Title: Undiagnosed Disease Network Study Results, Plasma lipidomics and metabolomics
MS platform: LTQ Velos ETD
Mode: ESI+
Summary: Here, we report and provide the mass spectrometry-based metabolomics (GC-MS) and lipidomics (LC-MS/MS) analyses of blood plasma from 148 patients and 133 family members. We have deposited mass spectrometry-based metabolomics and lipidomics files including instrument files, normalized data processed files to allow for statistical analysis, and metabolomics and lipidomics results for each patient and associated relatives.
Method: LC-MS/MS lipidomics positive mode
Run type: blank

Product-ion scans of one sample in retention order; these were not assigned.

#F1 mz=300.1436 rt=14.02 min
107.959 : 11%, 143.027 : 15%, 159.986 : 7%, 167.969 : 14%, 186.079 : 4%, 199.099 : 19%, 200.085 : 16%, 207.950 : 30%,
214.962 : 9%, 226.156 : 9%, 236.243 : 6%, 241.151 : 14%, 244.120 : 4%, 254.120 : 16%, 257.086 : 11%, 258.045 : 9%,
264.184 : 35%, 282.139 : 12%, 283.222 : 41%, 300.145 : 100%

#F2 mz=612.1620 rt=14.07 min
149.045 : 4%, 207.032 : 8%, 223.064 : 70%, 225.043 : 15%, 266.999 : 6%, 281.051 : 74%, 285.009 : 6%, 297.082 : 9%,
299.061 : 36%, 355.069 : 100%

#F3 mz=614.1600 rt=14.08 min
207.032 : 8%, 223.063 : 82%, 224.064 : 20%, 225.058 : 27%, 226.042 : 7%, 275.145 : 6%, 281.051 : 76%, 282.051 : 20%,
283.049 : 57%, 287.007 : 6%, 297.084 : 7%, 299.060 : 29%, 300.062 : 17%, 301.059 : 21%, 318.804 : 6%, 339.927 : 5%,
348.871 : 5%, 355.070 : 66%, 356.071 : 36%, 357.068 : 100%, 494.141 : 6%, 596.397 : 10%

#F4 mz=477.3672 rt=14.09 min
136.905 : 19%, 144.991 : 6%, 167.092 : 9%, 309.226 : 8%, 319.239 : 10%, 325.272 : 11%, 337.246 : 100%, 341.935 : 9%,
356.782 : 33%, 359.408 : 11%, 385.376 : 10%, 391.906 : 10%, 393.006 : 8%, 405.430 : 16%, 417.306 : 10%, 417.936 : 10%,
419.055 : 23%, 421.305 : 14%, 459.253 : 41%, 460.332 : 99%, 468.803 : 40%, 477.365 : 70%

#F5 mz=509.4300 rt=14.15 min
154.090 : 33%, 356.276 : 100%, 357.270 : 6%, 478.360 : 30%, 491.424 : 4%

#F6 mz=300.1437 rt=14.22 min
81.009 : 13%, 97.064 : 13%, 183.122 : 9%, 186.108 : 37%, 188.050 : 9%, 198.923 : 13%, 200.118 : 10%, 218.897 : 16%,
240.100 : 33%, 242.065 : 16%, 245.090 : 7%, 254.210 : 7%, 260.005 : 16%, 270.052 : 10%, 272.310 : 8%, 281.314 : 7%,
282.768 : 100%

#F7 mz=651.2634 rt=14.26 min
355.056 : 11%, 429.034 : 10%, 450.530 : 16%, 458.223 : 16%, 481.063 : 11%, 517.282 : 22%, 531.377 : 19%, 534.770 : 17%,
535.936 : 12%, 563.138 : 36%, 565.957 : 66%, 566.992 : 10%, 569.152 : 18%, 581.302 : 16%, 589.729 : 14%, 591.486 : 100%,
593.364 : 70%, 595.641 : 16%, 613.276 : 19%, 631.927 : 22%, 633.144 : 65%, 634.334 : 44%

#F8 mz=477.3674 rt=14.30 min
137.131 : 18%, 167.937 : 10%, 240.216 : 17%, 337.160 : 100%, 345.303 : 14%, 356.417 : 12%, 371.085 : 13%, 391.197 : 15%,
392.067 : 14%, 392.800 : 24%, 417.507 : 27%, 418.673 : 32%, 420.511 : 13%, 421.424 : 10%, 432.841 : 12%, 435.181 : 22%,
440.115 : 10%, 441.199 : 21%, 441.878 : 14%, 459.309 : 48%, 460.309 : 98%, 468.838 : 18%

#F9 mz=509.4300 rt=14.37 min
123.053 : 3%, 154.071 : 29%, 356.226 : 100%, 357.271 : 6%, 478.365 : 28%

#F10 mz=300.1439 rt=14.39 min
80.989 : 8%, 107.945 : 25%, 152.131 : 13%, 173.087 : 27%, 198.067 : 46%, 200.209 : 30%, 214.935 : 21%, 244.989 : 18%,
255.826 : 24%, 283.041 : 100%

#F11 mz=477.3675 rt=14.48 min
123.154 : 12%, 233.114 : 12%, 241.048 : 10%, 285.258 : 12%, 285.878 : 8%, 334.962 : 10%, 337.203 : 20%, 338.198 : 17%,
358.953 : 13%, 391.993 : 38%, 395.038 : 9%, 413.875 : 10%, 415.206 : 11%, 418.486 : 9%, 419.363 : 13%, 434.020 : 13%,
441.150 : 9%, 442.892 : 8%, 449.495 : 9%, 458.415 : 17%, 459.369 : 55%, 460.288 : 100%

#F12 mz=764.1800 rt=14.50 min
147.067 : 24%, 149.045 : 62%, 150.036 : 16%, 150.040 : 16%, 235.251 : 21%, 268.036 : 17%, 334.933 : 20%, 378.719 : 23%,
390.832 : 19%, 451.796 : 22%, 462.948 : 34%, 534.955 : 30%, 535.977 : 26%, 536.970 : 100%

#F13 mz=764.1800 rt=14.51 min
624.927 : 7%, 655.791 : 7%, 656.927 : 21%, 657.553 : 3%, 698.925 : 3%, 712.957 : 9%, 728.919 : 29%, 745.300 : 8%,
746.383 : 31%, 747.008 : 100%

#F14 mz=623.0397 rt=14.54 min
147.066 : 12%, 149.045 : 25%, 221.083 : 5%, 400.984 : 11%, 460.952 : 5%, 534.970 : 100%, 545.284 : 4%

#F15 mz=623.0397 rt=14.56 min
210.251 : 3%, 400.986 : 13%, 443.243 : 3%, 460.931 : 8%, 490.307 : 3%, 534.885 : 100%, 535.922 : 18%, 563.157 : 6%,
604.702 : 7%, 605.526 : 5%

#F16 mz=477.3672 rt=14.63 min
239.130 : 7%, 275.982 : 13%, 283.849 : 15%, 310.255 : 61%, 337.139 : 36%, 338.141 : 10%, 341.917 : 13%, 352.720 : 9%,
357.094 : 22%, 359.076 : 15%, 388.898 : 14%, 391.864 : 15%, 392.749 : 19%, 417.472 : 21%, 419.371 : 24%, 430.435 : 8%,
432.891 : 18%, 433.780 : 8%, 441.020 : 29%, 459.272 : 60%, 460.251 : 100%, 461.339 : 8%

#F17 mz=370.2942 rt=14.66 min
81.109 : 11%, 98.025 : 10%, 123.036 : 100%, 154.072 : 41%, 199.121 : 32%, 217.217 : 7%, 248.255 : 3%, 310.278 : 3%,
339.299 : 6%, 370.299 : 74%

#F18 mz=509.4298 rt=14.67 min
123.096 : 4%, 154.072 : 30%, 356.240 : 100%, 357.330 : 3%, 449.257 : 3%, 478.352 : 32%

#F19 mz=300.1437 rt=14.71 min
80.992 : 8%, 93.014 : 14%, 106.049 : 5%, 107.926 : 16%, 155.202 : 6%, 164.999 : 27%, 172.094 : 12%, 198.920 : 9%,
214.758 : 79%, 225.133 : 21%, 228.093 : 9%, 238.183 : 24%, 240.004 : 47%, 240.990 : 7%, 242.131 : 14%, 243.283 : 16%,
244.151 : 27%, 254.179 : 16%, 272.111 : 17%, 282.083 : 100%, 283.162 : 96%

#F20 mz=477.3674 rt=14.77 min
172.103 : 18%, 281.261 : 7%, 285.157 : 20%, 310.339 : 68%, 311.161 : 6%, 337.092 : 18%, 340.849 : 16%, 356.241 : 12%,
357.144 : 15%, 359.136 : 9%, 360.054 : 10%, 360.910 : 8%, 381.369 : 9%, 390.783 : 10%, 392.748 : 20%, 416.837 : 7%,
418.985 : 37%, 441.153 : 9%, 457.079 : 9%, 459.282 : 61%, 460.261 : 100%, 477.361 : 42%

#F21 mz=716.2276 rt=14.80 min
147.065 : 4%, 149.045 : 9%, 207.032 : 5%, 221.084 : 7%, 223.064 : 14%, 225.043 : 6%, 237.079 : 61%, 266.999 : 16%,
281.051 : 27%, 285.009 : 17%, 299.061 : 13%, 311.098 : 3%, 341.017 : 51%, 355.069 : 100%, 359.028 : 24%, 371.100 : 6%,
429.089 : 17%

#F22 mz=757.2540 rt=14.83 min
293.163 : 33%, 309.807 : 23%, 372.928 : 21%, 407.497 : 26%, 416.175 : 24%, 621.461 : 46%, 639.147 : 24%, 640.909 : 22%,
651.576 : 21%, 655.076 : 22%, 669.086 : 75%, 671.823 : 100%, 672.768 : 44%, 675.306 : 29%, 697.119 : 27%, 697.864 : 21%,
710.798 : 31%, 721.123 : 50%, 735.029 : 35%, 738.674 : 74%, 739.622 : 95%, 740.369 : 35%

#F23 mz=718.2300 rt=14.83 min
149.045 : 17%, 221.083 : 10%, 223.064 : 16%, 225.044 : 10%, 237.079 : 88%, 238.080 : 25%, 239.076 : 30%, 266.999 : 22%,
281.051 : 29%, 283.048 : 15%, 285.010 : 19%, 299.061 : 13%, 341.017 : 48%, 342.019 : 26%, 343.015 : 48%, 355.070 : 90%,
356.071 : 54%, 357.067 : 100%, 359.028 : 24%, 360.029 : 12%, 361.026 : 26%, 431.086 : 19%

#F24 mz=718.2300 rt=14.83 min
223.090 : 4%, 281.034 : 7%, 283.041 : 5%, 297.060 : 5%, 299.098 : 6%, 355.035 : 18%, 356.048 : 9%, 357.066 : 22%,
371.065 : 17%, 372.068 : 8%, 373.035 : 19%, 429.006 : 46%, 430.053 : 38%, 431.060 : 100%, 445.140 : 21%, 446.174 : 18%,
447.061 : 34%, 521.150 : 7%, 653.179 : 9%, 668.417 : 27%, 669.086 : 78%, 683.106 : 62%

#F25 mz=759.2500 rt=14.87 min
283.239 : 20%, 381.405 : 31%, 407.428 : 20%, 429.790 : 20%, 490.025 : 30%, 504.284 : 33%, 514.160 : 30%, 520.285 : 55%,
543.862 : 22%, 556.974 : 53%, 574.857 : 42%, 609.522 : 26%, 623.620 : 27%, 673.593 : 72%, 676.912 : 26%, 685.558 : 33%,
698.904 : 56%, 699.542 : 21%, 723.658 : 22%, 741.878 : 69%, 750.793 : 100%

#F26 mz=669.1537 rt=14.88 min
147.066 : 51%, 149.045 : 87%, 221.084 : 100%, 222.076 : 8%, 225.043 : 19%, 239.095 : 12%, 281.053 : 17%, 285.013 : 10%,
294.084 : 10%, 299.058 : 9%, 341.018 : 31%, 342.025 : 12%, 355.070 : 23%, 359.031 : 13%, 362.764 : 10%, 400.984 : 55%,
401.983 : 16%, 418.996 : 12%, 460.954 : 18%, 475.001 : 39%, 475.998 : 14%, 647.357 : 8%

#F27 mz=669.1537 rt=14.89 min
474.949 : 4%, 548.965 : 4%, 562.972 : 33%, 578.926 : 28%, 637.013 : 11%, 651.009 : 100%, 652.153 : 11%

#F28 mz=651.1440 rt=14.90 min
147.065 : 34%, 149.045 : 66%, 167.055 : 5%, 207.032 : 14%, 221.084 : 100%, 225.043 : 24%, 239.095 : 21%, 266.999 : 11%,
281.051 : 20%, 285.009 : 12%, 299.062 : 9%, 341.017 : 36%, 355.069 : 29%, 359.028 : 17%, 400.984 : 62%, 418.994 : 11%,
475.003 : 32%, 489.057 : 4%

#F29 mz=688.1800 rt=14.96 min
328.331 : 4%, 487.103 : 5%, 503.285 : 33%, 508.385 : 4%, 552.741 : 5%, 564.934 : 3%, 572.222 : 4%, 602.900 : 8%,
603.700 : 7%, 605.578 : 8%, 628.095 : 6%, 629.401 : 3%, 640.585 : 5%, 669.575 : 10%, 670.881 : 100%, 671.502 : 50%

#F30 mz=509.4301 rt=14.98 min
123.062 : 4%, 154.056 : 22%, 356.266 : 92%, 478.321 : 24%, 509.425 : 100%

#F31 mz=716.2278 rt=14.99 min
147.066 : 5%, 149.045 : 7%, 207.033 : 6%, 221.084 : 5%, 223.064 : 13%, 225.043 : 6%, 237.079 : 59%, 266.998 : 14%,
281.051 : 26%, 285.010 : 16%, 299.061 : 11%, 341.018 : 47%, 355.069 : 100%, 359.028 : 22%, 371.101 : 5%, 415.040 : 3%,
429.088 : 16%

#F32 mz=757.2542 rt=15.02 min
322.219 : 25%, 530.515 : 37%, 609.294 : 32%, 639.359 : 65%, 641.712 : 70%, 650.673 : 27%, 669.414 : 22%, 671.847 : 27%,
672.850 : 47%, 673.815 : 25%, 674.871 : 49%, 683.272 : 47%, 695.094 : 27%, 697.377 : 100%, 699.175 : 29%, 710.428 : 36%,
711.478 : 25%, 712.851 : 34%, 718.850 : 40%, 722.172 : 23%, 738.726 : 22%, 739.570 : 71%

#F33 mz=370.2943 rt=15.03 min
81.029 : 15%, 98.074 : 10%, 123.034 : 100%, 124.045 : 3%, 148.027 : 3%, 154.108 : 42%, 199.150 : 28%, 217.053 : 11%,
310.250 : 4%, 311.125 : 4%, 339.182 : 7%, 353.373 : 4%

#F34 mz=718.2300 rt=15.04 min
222.974 : 8%, 224.989 : 8%, 297.078 : 13%, 355.074 : 18%, 356.002 : 9%, 357.031 : 19%, 371.084 : 9%, 372.074 : 9%,
373.098 : 22%, 429.047 : 55%, 430.025 : 46%, 430.990 : 97%, 445.084 : 28%, 446.069 : 13%, 447.085 : 50%, 521.044 : 12%,
653.041 : 11%, 668.060 : 15%, 669.036 : 100%, 683.011 : 79%, 700.536 : 13%, 701.414 : 13%

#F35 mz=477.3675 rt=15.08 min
240.199 : 9%, 269.094 : 9%, 305.099 : 6%, 311.300 : 12%, 334.937 : 7%, 337.186 : 30%, 340.139 : 6%, 341.168 : 6%,
342.783 : 6%, 351.258 : 9%, 357.243 : 22%, 358.081 : 12%, 364.237 : 7%, 370.163 : 7%, 382.930 : 10%, 394.980 : 14%,
417.028 : 27%, 418.874 : 9%, 441.111 : 30%, 459.401 : 31%, 460.298 : 100%, 468.776 : 18%

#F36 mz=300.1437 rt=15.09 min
109.064 : 7%, 121.027 : 14%, 204.961 : 8%, 215.025 : 17%, 226.026 : 17%, 240.217 : 7%, 242.930 : 30%, 244.128 : 7%,
256.934 : 9%, 257.879 : 19%, 268.184 : 61%, 269.962 : 15%, 275.936 : 10%, 282.132 : 100%, 283.154 : 75%, 284.027 : 10%

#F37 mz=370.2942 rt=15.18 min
81.068 : 6%, 95.054 : 4%, 98.106 : 8%, 123.035 : 100%, 154.054 : 32%, 199.032 : 26%, 217.150 : 7%, 339.277 : 7%,
352.225 : 4%

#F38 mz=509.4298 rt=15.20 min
123.065 : 4%, 154.051 : 32%, 356.210 : 100%, 357.300 : 6%, 478.296 : 37%

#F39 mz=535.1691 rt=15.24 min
340.964 : 13%, 381.247 : 6%, 398.840 : 8%, 409.121 : 6%, 414.992 : 7%, 417.093 : 29%, 434.767 : 7%, 447.008 : 10%,
448.446 : 22%, 449.391 : 13%, 453.182 : 6%, 458.973 : 5%, 475.204 : 20%, 475.932 : 7%, 477.140 : 17%, 490.876 : 11%,
498.686 : 6%, 516.626 : 19%, 517.278 : 100%, 518.279 : 67%, 526.941 : 7%, 529.753 : 16%

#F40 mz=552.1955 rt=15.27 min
243.122 : 7%, 285.189 : 13%, 295.213 : 7%, 370.302 : 5%, 371.115 : 8%, 420.389 : 9%, 445.112 : 9%, 466.748 : 27%,
470.539 : 10%, 491.995 : 6%, 493.324 : 18%, 494.434 : 7%, 495.204 : 8%, 496.214 : 33%, 510.978 : 8%, 515.913 : 9%,
516.974 : 6%, 524.064 : 7%, 533.608 : 21%, 534.516 : 51%, 535.370 : 100%, 541.356 : 17%

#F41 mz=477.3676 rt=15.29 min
98.102 : 9%, 151.029 : 14%, 197.206 : 10%, 208.028 : 9%, 240.209 : 21%, 277.178 : 11%, 337.107 : 17%, 345.217 : 13%,
357.254 : 22%, 361.301 : 15%, 375.845 : 12%, 392.898 : 36%, 395.346 : 16%, 401.054 : 18%, 416.482 : 17%, 417.751 : 33%,
418.994 : 51%, 435.372 : 19%, 441.050 : 10%, 451.825 : 13%, 459.395 : 31%, 460.352 : 100%

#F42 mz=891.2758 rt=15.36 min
295.087 : 47%, 648.615 : 54%, 694.932 : 43%, 743.689 : 34%, 754.960 : 35%, 773.049 : 49%, 775.077 : 70%, 797.413 : 36%,
805.719 : 83%, 808.599 : 43%, 812.925 : 36%, 815.946 : 29%, 829.031 : 31%, 830.744 : 50%, 832.865 : 82%, 833.606 : 35%,
852.421 : 33%, 855.028 : 35%, 861.523 : 77%, 865.671 : 29%, 872.335 : 79%, 873.258 : 100%

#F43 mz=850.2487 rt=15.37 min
149.045 : 8%, 221.085 : 5%, 223.063 : 15%, 225.043 : 6%, 258.816 : 3%, 266.999 : 16%, 281.051 : 30%, 285.009 : 20%,
299.062 : 13%, 341.018 : 36%, 351.676 : 4%, 355.069 : 100%, 359.028 : 17%, 429.090 : 10%, 465.039 : 4%

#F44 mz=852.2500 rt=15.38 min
267.079 : 7%, 280.962 : 12%, 282.076 : 6%, 283.048 : 5%, 297.002 : 5%, 355.024 : 46%, 356.038 : 24%, 357.032 : 30%,
371.076 : 11%, 372.152 : 7%, 373.138 : 8%, 429.039 : 7%, 431.124 : 8%, 445.146 : 13%, 447.183 : 10%, 503.129 : 9%,
504.090 : 8%, 505.011 : 14%, 578.272 : 6%, 579.178 : 8%, 815.270 : 5%, 816.996 : 100%

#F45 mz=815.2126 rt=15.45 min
267.080 : 8%, 299.114 : 9%, 355.134 : 26%, 397.135 : 10%, 465.094 : 8%, 503.102 : 7%, 560.537 : 9%, 586.262 : 8%,
672.195 : 9%, 674.991 : 9%, 679.456 : 18%, 697.237 : 10%, 697.907 : 13%, 699.544 : 31%, 701.117 : 13%, 730.040 : 22%,
731.323 : 11%, 733.110 : 9%, 745.199 : 28%, 779.687 : 7%, 796.524 : 80%, 797.597 : 100%

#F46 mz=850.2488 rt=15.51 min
106.890 : 4%, 149.045 : 11%, 178.202 : 4%, 199.098 : 4%, 207.039 : 5%, 221.082 : 8%, 222.977 : 4%, 223.064 : 16%,
225.041 : 6%, 266.999 : 15%, 281.051 : 36%, 285.010 : 23%, 299.063 : 19%, 341.018 : 33%, 346.230 : 4%, 355.069 : 100%,
359.028 : 16%, 371.101 : 9%, 428.191 : 4%, 429.089 : 10%, 566.435 : 5%, 834.965 : 4%

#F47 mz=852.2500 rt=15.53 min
281.137 : 11%, 282.054 : 9%, 354.994 : 37%, 356.050 : 23%, 356.986 : 29%, 371.070 : 11%, 372.059 : 5%, 373.080 : 9%,
429.051 : 9%, 430.065 : 7%, 431.042 : 9%, 445.077 : 8%, 446.031 : 8%, 447.036 : 6%, 503.113 : 9%, 504.111 : 8%,
505.085 : 13%, 520.889 : 7%, 578.954 : 7%, 801.099 : 5%, 815.188 : 8%, 816.913 : 100%

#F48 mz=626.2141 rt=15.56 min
103.918 : 4%, 148.878 : 5%, 149.045 : 13%, 151.956 : 4%, 162.113 : 5%, 219.272 : 4%, 221.084 : 8%, 223.063 : 42%,
225.043 : 13%, 281.051 : 100%, 299.061 : 50%, 303.701 : 4%, 338.998 : 5%, 341.014 : 8%, 606.580 : 4%

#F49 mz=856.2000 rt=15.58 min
358.986 : 63%, 821.147 : 100%

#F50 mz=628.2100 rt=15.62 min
221.151 : 3%, 281.049 : 16%, 282.049 : 9%, 283.057 : 16%, 296.998 : 7%, 298.083 : 4%, 299.042 : 11%, 301.111 : 5%,
313.075 : 4%, 315.014 : 4%, 369.184 : 3%, 429.127 : 5%, 430.186 : 6%, 431.106 : 20%, 445.013 : 7%, 446.158 : 11%,
447.159 : 19%, 519.111 : 15%, 520.251 : 17%, 521.092 : 100%, 609.634 : 4%, 610.710 : 10%

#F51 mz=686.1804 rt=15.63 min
207.032 : 7%, 223.064 : 47%, 225.043 : 11%, 266.999 : 12%, 281.051 : 46%, 285.010 : 13%, 297.082 : 6%, 299.061 : 22%,
341.018 : 14%, 355.070 : 100%, 359.029 : 8%, 371.101 : 5%, 429.089 : 15%

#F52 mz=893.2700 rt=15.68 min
333.031 : 9%, 468.254 : 14%, 536.080 : 8%, 599.215 : 11%, 762.018 : 23%, 775.254 : 21%, 776.236 : 10%, 777.154 : 9%,
807.588 : 10%, 809.069 : 14%, 812.030 : 14%, 818.785 : 20%, 830.959 : 12%, 835.643 : 14%, 846.504 : 17%, 847.415 : 11%,
849.503 : 15%, 854.442 : 10%, 855.114 : 29%, 857.386 : 100%, 874.667 : 28%, 876.277 : 11%

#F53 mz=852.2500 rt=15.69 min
266.878 : 10%, 268.993 : 6%, 281.049 : 8%, 284.835 : 7%, 340.996 : 8%, 355.040 : 44%, 356.094 : 25%, 357.021 : 41%,
371.077 : 14%, 371.938 : 8%, 429.137 : 15%, 430.104 : 10%, 431.052 : 13%, 445.121 : 12%, 447.093 : 17%, 463.071 : 7%,
505.094 : 18%, 578.981 : 10%, 595.054 : 6%, 815.224 : 6%, 816.969 : 100%, 834.602 : 6%

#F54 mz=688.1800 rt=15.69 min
207.032 : 14%, 223.064 : 70%, 224.064 : 20%, 225.055 : 24%, 266.999 : 17%, 268.997 : 10%, 281.051 : 60%, 282.052 : 24%,
283.048 : 37%, 285.010 : 22%, 287.007 : 10%, 299.061 : 28%, 300.062 : 11%, 301.059 : 17%, 341.018 : 13%, 343.015 : 16%,
355.070 : 81%, 356.070 : 48%, 357.067 : 100%, 361.025 : 8%, 429.089 : 9%, 431.086 : 16%

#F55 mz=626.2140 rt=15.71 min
147.065 : 7%, 149.045 : 14%, 207.029 : 9%, 223.064 : 42%, 225.043 : 18%, 250.958 : 6%, 260.207 : 6%, 273.284 : 6%,
281.051 : 100%, 297.082 : 6%, 299.062 : 45%, 341.015 : 9%, 355.068 : 15%, 407.871 : 7%, 429.072 : 7%, 566.538 : 7%,
572.039 : 6%

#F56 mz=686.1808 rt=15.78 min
207.032 : 7%, 223.064 : 56%, 225.043 : 13%, 266.999 : 10%, 281.051 : 57%, 285.010 : 13%, 297.082 : 6%, 299.061 : 27%,
341.018 : 13%, 355.070 : 100%, 359.028 : 6%, 371.101 : 5%, 429.089 : 19%

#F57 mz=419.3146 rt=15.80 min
71.099 : 11%, 85.070 : 29%, 127.021 : 84%, 148.971 : 52%, 275.142 : 100%, 293.157 : 42%

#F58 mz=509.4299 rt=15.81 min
154.053 : 28%, 356.215 : 100%, 449.238 : 3%, 478.403 : 29%, 479.396 : 3%, 491.318 : 5%

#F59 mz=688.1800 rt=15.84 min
207.032 : 14%, 223.064 : 82%, 224.064 : 17%, 225.059 : 30%, 266.998 : 13%, 281.051 : 65%, 282.052 : 25%, 283.048 : 42%,
285.009 : 14%, 286.008 : 7%, 287.008 : 8%, 297.082 : 8%, 299.061 : 30%, 300.062 : 12%, 301.058 : 19%, 341.017 : 12%,
343.015 : 16%, 355.069 : 80%, 356.070 : 42%, 357.067 : 100%, 429.088 : 9%, 431.086 : 24%

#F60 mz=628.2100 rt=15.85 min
102.091 : 8%, 223.064 : 43%, 224.065 : 10%, 225.058 : 16%, 244.154 : 11%, 266.999 : 11%, 268.996 : 15%, 281.051 : 32%,
282.052 : 17%, 283.048 : 22%, 285.010 : 15%, 287.007 : 11%, 299.062 : 14%, 301.058 : 11%, 341.016 : 11%, 342.019 : 10%,
343.015 : 23%, 355.070 : 68%, 356.071 : 38%, 357.068 : 100%, 361.027 : 12%, 431.085 : 8%

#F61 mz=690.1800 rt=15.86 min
223.064 : 47%, 224.064 : 25%, 225.060 : 50%, 226.057 : 11%, 227.041 : 11%, 281.051 : 42%, 282.052 : 26%, 283.048 : 51%,
284.049 : 14%, 285.045 : 13%, 287.007 : 14%, 299.059 : 14%, 301.059 : 30%, 343.014 : 13%, 355.069 : 28%, 356.069 : 29%,
357.067 : 100%, 358.068 : 35%, 359.065 : 40%, 431.085 : 15%, 432.086 : 10%, 433.085 : 14%

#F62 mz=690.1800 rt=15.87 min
224.966 : 4%, 266.972 : 6%, 268.933 : 8%, 298.130 : 3%, 355.006 : 29%, 355.989 : 34%, 356.950 : 88%, 358.058 : 50%,
358.960 : 47%, 371.037 : 25%, 371.980 : 30%, 373.059 : 100%, 374.002 : 45%, 375.038 : 45%, 376.151 : 6%, 431.159 : 8%,
432.088 : 4%, 433.166 : 4%, 449.030 : 4%, 450.257 : 3%, 672.825 : 24%, 673.634 : 3%

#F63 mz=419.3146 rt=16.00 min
71.077 : 9%, 85.052 : 22%, 127.005 : 63%, 148.900 : 44%, 274.992 : 100%, 293.088 : 30%
